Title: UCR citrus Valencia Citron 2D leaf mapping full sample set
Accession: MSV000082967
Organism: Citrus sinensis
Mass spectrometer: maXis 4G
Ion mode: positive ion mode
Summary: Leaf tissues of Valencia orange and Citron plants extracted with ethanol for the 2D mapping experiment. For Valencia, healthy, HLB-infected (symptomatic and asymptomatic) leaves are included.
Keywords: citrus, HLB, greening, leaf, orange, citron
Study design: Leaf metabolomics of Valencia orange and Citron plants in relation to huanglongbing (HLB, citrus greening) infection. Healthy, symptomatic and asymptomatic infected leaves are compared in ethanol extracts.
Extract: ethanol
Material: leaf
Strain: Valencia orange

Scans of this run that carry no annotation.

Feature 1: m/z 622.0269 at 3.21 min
160.0869 7
177.0330 8
186.9570 5
225.9606 6
227.9794 11
254.9250 7
281.0579 8
292.9317 8
311.9438 5
317.1113 7
357.0498 5
382.9677 6
410.1103 6
441.8831 7
446.5216 6
455.1134 8
457.9978 6
458.0465 7
489.5265 7
502.0853 6
530.1876 6
541.1586 6
553.5641 10
563.1360 6
577.6453 6
583.9620 6
618.3095 6
622.0273 100

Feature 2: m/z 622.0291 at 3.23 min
120.1001 10
122.0268 8
133.0572 6
149.0591 11
164.9557 8
186.9644 7
193.1054 9
212.9187 6
229.0037 6
244.9268 9
250.1360 10
267.9465 8
287.9456 7
303.0474 6
317.0724 7
327.9588 6
331.9593 10
349.9581 6
373.8850 10
450.1162 10
455.9924 8
465.0891 9
475.9938 9
539.9946 10
553.2278 10
578.1727 7
619.3427 6
622.0295 100

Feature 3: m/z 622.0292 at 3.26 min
174.9833 12
185.9490 8
187.1325 12
207.0713 10
212.9151 9
221.9615 11
232.9161 15
247.9478 12
249.0059 8
259.0058 10
288.9311 9
319.2142 11
331.9561 10
389.0090 10
410.1222 8
411.9738 16
444.5357 11
453.8521 9
471.1030 10
475.9759 10
478.0377 11
479.2514 10
495.8452 10
540.0061 15
547.1825 9
598.1872 13
619.3354 8
622.0288 100

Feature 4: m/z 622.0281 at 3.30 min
105.0307 10
112.9963 10
131.9557 7
177.0603 11
207.0646 6
207.9577 6
212.9436 7
246.9075 9
247.1304 6
254.9190 10
263.0794 6
270.9320 11
289.9472 6
311.1376 6
331.9594 10
339.2535 8
424.4826 6
432.8587 9
476.0084 8
478.0507 8
534.0145 7
539.4884 15
548.1196 11
551.0726 10
553.7955 11
573.2106 13
613.7029 9
622.0315 100

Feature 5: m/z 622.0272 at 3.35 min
86.0970 7
97.0281 6
173.0914 5
212.9155 13
227.0909 4
227.9248 7
244.9318 6
245.9533 5
262.9379 7
267.9256 5
269.9484 6
273.9512 4
331.9623 5
409.0356 5
412.0544 6
414.9619 4
422.1322 5
434.9396 5
438.8561 5
455.9835 10
477.9931 12
499.8295 4
522.6521 5
536.0565 6
540.0214 5
581.9831 5
605.3271 4
622.0273 100

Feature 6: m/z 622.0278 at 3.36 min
145.0316 8
163.0379 5
186.9602 8
210.9195 4
215.1208 3
232.9361 6
243.9382 4
245.9391 3
251.0243 4
289.9334 5
331.9553 11
390.9786 7
411.0488 4
414.9604 6
452.1396 4
476.0005 4
477.9946 13
486.5527 6
528.8257 4
531.5076 6
531.8337 4
540.0053 12
551.7961 4
557.9995 6
560.5502 4
561.0834 6
575.1936 8
622.0277 100

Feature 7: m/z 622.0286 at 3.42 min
93.0701 14
145.0996 10
183.9504 7
206.9752 9
207.1380 11
221.9405 8
243.9447 8
246.9236 19
271.1318 12
281.1760 33
282.1842 8
286.9268 7
310.9927 9
321.8541 8
325.1637 8
351.9681 7
353.9536 8
385.2790 7
449.0821 12
459.8391 17
475.9905 7
481.1319 7
507.0945 9
540.0119 25
577.1299 9
619.2932 8
619.4585 9
622.0234 100

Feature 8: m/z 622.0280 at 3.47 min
155.0204 7
177.0556 5
212.9169 6
241.1059 8
245.9530 6
246.8957 5
246.9261 14
254.9410 8
264.0702 5
267.0379 6
290.0150 6
331.9592 6
343.9344 8
347.9666 7
352.1135 9
372.9738 8
380.9638 5
401.1170 8
455.9921 5
457.1037 5
457.9859 9
458.4942 8
476.0093 6
503.8344 6
520.4692 8
527.0540 6
540.0242 18
622.0328 100

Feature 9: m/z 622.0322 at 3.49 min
177.0556 12
186.9581 6
223.9213 6
251.9846 7
265.9123 6
267.9987 7
274.9653 6
285.9588 6
290.9377 8
325.0329 7
331.9527 7
351.9859 8
361.0571 9
413.9784 8
433.0671 7
463.9633 6
477.9843 7
478.9991 6
495.7784 8
540.0068 8
540.0381 12
558.0364 7
559.5880 7
559.9662 11
574.1803 7
614.7457 6
620.3824 7
622.0328 100

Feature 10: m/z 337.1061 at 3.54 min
99.0419 6
105.0297 10
124.1196 6
149.0597 5
160.9810 6
197.0125 5
225.0372 5
233.0099 5
257.1093 6
265.1104 6
265.9619 8
266.9207 5
271.1354 5
286.0885 12
295.9923 6
317.1763 9
335.1484 5
337.1045 100

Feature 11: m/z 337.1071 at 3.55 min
177.0610 6
181.0985 8
235.0238 8
237.0483 7
237.0808 6
248.9866 4
251.0568 3
256.0191 6
279.1111 5
282.8780 11
282.9779 6
294.9320 3
315.1748 5
315.9178 8
332.9661 4
333.0080 8
333.3583 4
334.0091 7
337.1053 100

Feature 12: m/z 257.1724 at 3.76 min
99.0442 7
131.0445 7
142.0406 6
149.0636 10
151.0241 8
154.9996 9
158.9978 7
160.0267 5
160.9958 5
169.0696 8
172.9440 7
173.9242 7
177.0538 7
180.0168 13
191.0937 8
191.9744 7
195.0009 8
199.0069 5
207.0719 6
207.0985 7
211.0197 8
214.9619 6
215.9513 6
218.9731 5
227.9541 5
241.1787 7
242.1400 10
257.1734 100

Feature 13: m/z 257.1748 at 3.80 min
97.1003 6
114.9687 6
121.0980 5
137.0974 7
143.9917 7
149.0642 9
163.0442 5
163.1273 8
165.0681 14
165.9512 6
169.9860 6
177.0433 7
180.9271 5
202.9800 5
213.9278 10
214.9276 9
216.0540 5
216.9831 7
222.0941 9
224.9025 5
237.1203 11
238.9865 6
240.9981 6
250.0962 8
253.1250 6
255.0930 5
257.1749 100

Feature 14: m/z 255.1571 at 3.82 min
81.0671 9
98.9762 7
112.9874 6
120.9953 8
145.0087 5
160.9923 5
163.1163 5
185.0867 5
190.0782 8
194.9314 8
204.9770 8
211.0224 7
211.0683 6
211.9928 8
212.9836 6
213.9817 5
214.0067 10
219.0702 5
221.9998 7
222.0165 6
225.1239 8
231.7732 6
232.0212 5
240.0727 8
243.1425 9
247.9544 5
255.1579 100

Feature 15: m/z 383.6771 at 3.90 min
95.0870 9
190.0930 12
192.8790 6
196.0747 14
203.0923 8
211.0966 9
213.1633 6
238.1224 8
275.0212 7
286.1368 9
300.1361 16
307.1356 11
308.3596 8
312.1457 9
313.2085 6
322.1760 15
337.1647 13
340.1562 10
341.6681 11
341.9600 10
353.8514 8
360.1657 8
360.6730 8
374.6698 8
380.6864 8
383.6797 100

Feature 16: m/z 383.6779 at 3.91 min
105.0344 9
150.0887 7
167.1149 9
180.9915 11
212.0987 9
213.1140 10
238.0242 7
240.0788 9
246.0961 10
264.0737 8
280.0966 7
291.9913 6
312.1344 12
313.1458 11
352.6769 8
361.7665 7
362.1075 9
368.2713 7
368.6659 9
368.7094 14
369.1711 8
370.6776 13
374.6835 15
375.1861 7
375.6748 10
377.1437 9
381.1921 8
383.6775 100

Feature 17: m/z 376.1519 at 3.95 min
130.0649 17
190.9042 9
207.9732 9
217.0495 9
220.9987 17
244.9492 12
247.0780 12
249.9266 13
250.0783 10
281.1066 10
284.0678 5
293.1338 16
298.9372 10
315.1473 10
335.1172 20
337.7532 15
374.1615 10
376.1498 100

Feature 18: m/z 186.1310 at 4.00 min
84.9582 8
99.0661 13
123.0062 15
123.0911 9
127.0968 14
132.9614 11
138.9870 14
140.0053 11
141.9703 8
145.1046 22
151.0557 14
156.9418 9
157.0517 14
157.0750 13
159.9692 7
161.9414 9
163.1162 100
164.9923 13
168.1501 8
169.0851 18
169.1217 13
171.9618 8
176.0487 12
178.0542 8
179.1090 11
181.0559 18
181.1147 10
183.0201 16

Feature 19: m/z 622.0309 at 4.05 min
223.9298 10
226.9162 8
243.9426 7
287.9509 6
290.9211 7
332.9502 4
338.9850 10
364.8773 5
409.7822 4
416.9235 11
475.9938 5
476.9997 10
532.5961 5
539.9269 9
539.9995 10
541.0082 6
553.9134 4
561.8512 8
622.0308 100

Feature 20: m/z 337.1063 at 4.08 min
99.0404 5
101.0592 9
113.9838 7
160.9546 5
172.0161 4
187.0160 6
198.1396 8
204.9995 5
206.0488 9
210.9637 5
211.1347 9
215.8983 6
222.0481 5
277.1447 10
295.1974 5
296.0355 7
301.1001 7
305.1433 7
309.0738 4
312.9264 4
316.1622 5
319.0610 6
321.9700 6
329.1048 13
330.9044 7
334.0403 4
335.0664 6
337.1082 100

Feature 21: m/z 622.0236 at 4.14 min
87.0448 5
120.9942 7
185.9520 8
186.9655 6
230.9661 7
287.9793 7
289.9455 8
313.2004 5
332.0149 9
333.9885 6
337.2702 7
339.1205 7
367.1874 5
374.9527 7
395.9512 7
396.9190 10
409.6752 5
443.3183 11
448.9755 9
453.7940 10
457.9904 8
464.1021 7
475.9881 6
527.9197 7
572.1090 6
575.2477 8
596.7742 7
622.0243 100

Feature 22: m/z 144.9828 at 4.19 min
84.9549 6
121.9675 100
123.9660 15
131.9608 73
133.9565 20
144.9829 55

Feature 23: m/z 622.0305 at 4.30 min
99.0769 10
183.9601 11
204.9752 7
214.9986 7
245.9325 7
246.9238 8
257.1008 8
267.9426 9
269.9643 9
312.0032 9
333.1015 8
334.0436 7
376.1439 10
409.2523 8
414.9842 9
415.9703 13
437.4873 12
450.8324 7
459.4621 9
477.0606 14
516.3347 7
540.0098 29
558.0183 8
566.8210 8
571.0867 8
575.6807 9
581.0052 7
622.0310 100

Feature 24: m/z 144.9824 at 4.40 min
101.0434 6
101.9882 7
102.0254 4
121.9670 100
122.0071 9
122.1366 5
131.9593 35
134.0283 6
144.9806 53

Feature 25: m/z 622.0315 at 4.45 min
125.9898 6
166.9610 9
186.9604 5
243.9495 5
254.9297 7
267.0876 5
287.9532 6
297.0223 8
329.9574 5
337.1311 5
346.1133 7
370.7997 9
400.0437 8
442.9824 5
449.1413 10
522.0412 6
522.6428 9
538.8403 5
539.9850 10
542.6578 6
544.2446 5
545.0587 9
554.4097 5
573.4596 5
577.2211 5
600.0234 7
602.4850 5
622.0330 100

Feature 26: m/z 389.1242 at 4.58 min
134.9404 7
147.0006 6
183.0305 13
184.0326 7
185.0234 6
255.0292 10
273.0442 6
288.0666 8
291.1989 8
299.0433 11
304.9412 7
309.0352 15
313.0722 8
315.0430 8
316.0550 14
331.0728 13
332.0818 7
341.0661 11
343.0774 8
345.1130 7
348.8735 10
359.0786 74
360.0725 11
366.0424 7
373.0903 7
374.0998 25
375.1042 8
389.1263 100

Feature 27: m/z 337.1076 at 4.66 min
84.0834 6
87.0796 8
105.0330 7
150.0690 12
164.8805 8
177.0539 6
179.0208 6
181.0260 5
243.0962 4
290.9706 7
291.0363 6
292.1279 8
292.9014 7
294.8220 9
296.1934 5
297.0603 7
299.0515 6
300.0835 9
304.2968 9
315.1108 7
315.9173 7
323.9539 5
324.9728 11
329.0856 4
330.9763 5
333.1465 6
337.1062 100

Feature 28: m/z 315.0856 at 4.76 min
118.9922 4
123.0795 4
149.0564 5
151.0760 3
153.0217 3
163.1469 3
164.0058 4
177.0694 6
213.1545 3
226.0673 3
228.0907 5
248.9677 3
253.1048 4
254.0651 11
255.1016 3
262.9079 3
266.9247 5
267.0842 4
282.0540 22
283.0599 3
285.0829 3
290.9217 3
297.0129 4
298.2763 3
300.0605 5
301.0680 6
313.1995 11
315.0893 100

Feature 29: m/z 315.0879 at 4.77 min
98.9853 5
103.9784 4
125.0322 5
127.1087 4
149.0592 8
158.0214 4
177.0545 7
187.0352 5
194.9768 3
218.9663 4
221.9465 3
225.1095 5
226.0659 4
240.1000 3
242.1037 7
245.9431 4
250.8592 4
254.0527 8
266.1686 4
271.0690 5
277.0475 5
282.0540 24
288.9316 7
290.6805 6
291.0038 5
300.0591 7
301.8008 4
315.0885 100

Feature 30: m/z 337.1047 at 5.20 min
105.0311 8
136.9625 7
172.0088 16
205.9780 12
216.0578 9
244.0048 8
245.0938 13
249.2520 12
251.0648 9
253.0271 13
272.9073 7
280.9581 7
295.0677 11
296.9804 11
297.9840 11
304.0430 11
307.9646 9
307.9876 10
311.0999 13
313.1136 13
318.0303 16
321.0777 12
324.8292 11
327.0826 9
334.0453 12
334.9790 14
335.1685 9
337.1057 100

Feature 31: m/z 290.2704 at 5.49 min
121.0621 5
122.0839 10
131.0025 5
177.0568 8
178.9638 3
182.9357 3
182.9616 4
209.9286 4
211.1837 4
215.0092 4
215.0738 4
238.9768 3
242.2484 20
242.9294 6
251.0274 3
256.0285 6
263.0318 5
265.0195 4
266.9989 3
267.1244 3
269.1172 4
273.2559 5
274.2704 6
283.1697 4
287.0145 4
290.2721 100

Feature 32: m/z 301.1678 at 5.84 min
107.0835 14
116.0025 10
132.9983 10
144.0459 11
163.0774 27
167.0996 9
168.1035 9
169.0223 12
181.1219 57
195.1029 22
204.0051 9
209.1169 52
215.9344 13
241.1454 36
242.1579 11
248.1224 13
252.9973 13
260.9283 9
261.9994 14
268.9611 9
269.1445 100
275.9310 10
277.1816 9
279.2338 9
279.8679 9
287.1769 15
291.9720 10
293.0331 10

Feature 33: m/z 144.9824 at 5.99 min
84.9599 26
121.9673 100
123.9643 28
131.9687 12
133.9128 6
136.9527 5
144.9805 69

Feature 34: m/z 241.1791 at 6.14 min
81.0309 100
105.0329 12
116.0539 9
117.9981 12
124.9905 12
126.9696 9
127.0748 12
135.0821 10
139.0806 53
141.9776 13
153.0902 42
154.0972 11
159.0049 11
161.0184 12
161.9634 18
169.0553 19
182.1102 10
183.1420 49
185.9671 12
186.0051 12
187.0163 11
207.1447 17
211.1317 18
212.8940 13
228.1071 13
236.9540 11
237.0626 15
241.1773 60

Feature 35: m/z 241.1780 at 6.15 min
81.0320 100
82.0354 8
100.0449 13
101.0580 12
110.0713 25
135.0836 10
139.0742 35
149.0725 9
152.0626 9
153.0863 32
155.1075 10
169.0348 8
183.1388 29
184.9908 12
188.0702 9
188.9656 11
199.9854 8
200.9731 14
201.0388 14
208.9155 9
211.0433 11
211.2264 8
212.1484 10
214.0724 8
219.8628 8
226.9413 9
237.1122 14
241.1783 20

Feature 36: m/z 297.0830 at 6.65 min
159.9765 33
189.9869 25
223.0293 72
225.0364 48
227.0182 42
235.9736 20
248.9731 22
251.9453 39
265.0248 100
266.9953 80
267.0235 48
267.9984 38
276.8643 17
281.0240 29
281.0464 48
283.0300 49
284.0358 20

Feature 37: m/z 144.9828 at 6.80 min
84.9560 5
121.9668 100
122.9653 3
123.9620 11
131.9643 27
144.9837 63

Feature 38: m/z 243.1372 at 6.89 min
82.0272 8
97.0641 8
121.0893 6
131.0192 13
141.1241 11
142.9580 12
144.1049 7
150.0387 8
159.9320 5
161.9323 6
162.9374 8
181.9774 5
182.9922 6
189.1072 9
192.9915 9
194.0531 9
197.0352 7
197.9004 8
200.9787 11
214.0722 6
217.9956 7
218.9483 7
222.0899 12
223.9803 6
228.9449 8
230.0850 6
235.1326 7
243.1377 100

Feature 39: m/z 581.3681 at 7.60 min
99.9870 4
174.0960 8
229.0522 8
232.9192 7
259.1867 6
297.2529 4
331.1761 4
347.1686 5
400.1227 4
403.8861 3
415.4741 5
448.9291 8
465.3256 5
469.0398 5
469.9607 3
489.9249 9
493.8342 4
525.0526 5
536.7395 5
542.0038 4
581.3729 100

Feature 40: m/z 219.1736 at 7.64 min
121.0652 8
129.0307 10
141.1367 10
149.9737 7
158.1062 6
159.0005 7
159.1199 10
159.9277 16
163.1157 11
164.0809 9
167.9465 9
176.9993 7
177.0388 15
178.9573 7
181.9297 15
183.1018 8
194.0572 11
196.9615 11
198.0899 9
198.1301 10
198.9195 8
202.0172 10
204.0559 9
212.9682 7
213.1169 8
213.9770 8
214.9487 7
219.1776 100

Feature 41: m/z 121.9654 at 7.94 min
113.9620 10
121.9642 100

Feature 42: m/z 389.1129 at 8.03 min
149.0425 9
151.0401 11
167.0547 12
169.0328 9
188.0592 13
191.0014 9
207.0355 19
223.0621 77
224.0638 17
225.0428 100
226.0506 26
226.9195 9
226.9917 8
227.0386 9
228.0415 7
266.9995 7
281.0519 24
282.0484 7
287.0044 7
298.0840 8
299.0582 32
301.0656 13
303.0391 10
355.0784 10
355.3466 8
356.0649 7
365.9260 18
371.1974 9

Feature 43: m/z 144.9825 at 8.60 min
121.9663 100
123.9678 13
131.9626 48
144.9830 80

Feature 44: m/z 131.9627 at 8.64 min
103.9481 10
107.9432 20
117.9341 12
120.9024 5
121.9666 100
122.9614 8
123.9563 8
124.0852 11
131.9593 52

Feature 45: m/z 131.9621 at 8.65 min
103.9464 7
121.9660 100
131.9607 14

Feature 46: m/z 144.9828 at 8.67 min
121.9664 100
123.9645 8
131.9616 35
133.9603 5
144.9830 59

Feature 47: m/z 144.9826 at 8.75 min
121.9666 100
123.9630 10
131.9620 31
133.9588 5
144.9832 58

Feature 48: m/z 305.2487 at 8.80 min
83.9291 14
93.0696 11
102.9738 11
109.0994 9
125.0419 16
135.1158 9
146.9954 8
153.0020 11
159.1164 21
163.1467 12
175.1447 13
181.0460 11
212.0485 10
224.0115 11
227.1331 12
242.9717 6
259.2049 8
274.2863 22
279.9863 11
301.1147 11
305.2508 100

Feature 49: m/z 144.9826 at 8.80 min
121.9667 100
123.9646 12
131.9626 34
133.9596 3
144.9830 62

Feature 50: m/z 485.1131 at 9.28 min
167.0605 2
168.0395 1
175.1362 2
210.9275 1
223.0657 1
224.0622 2
233.0213 1
245.0569 1
299.0546 2
299.1095 2
301.0733 1
309.8616 1
309.8827 1
312.8968 2
317.0798 2
355.1945 2
372.8583 1
380.0000 2
401.0365 2
413.9692 2
424.2208 1
429.2082 2
444.9232 1
445.9251 1
461.7629 1
480.9987 1
482.2298 2
485.1150 100

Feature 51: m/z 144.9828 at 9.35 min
121.9667 100
123.9650 13
131.9625 35
133.9599 4
144.9830 75
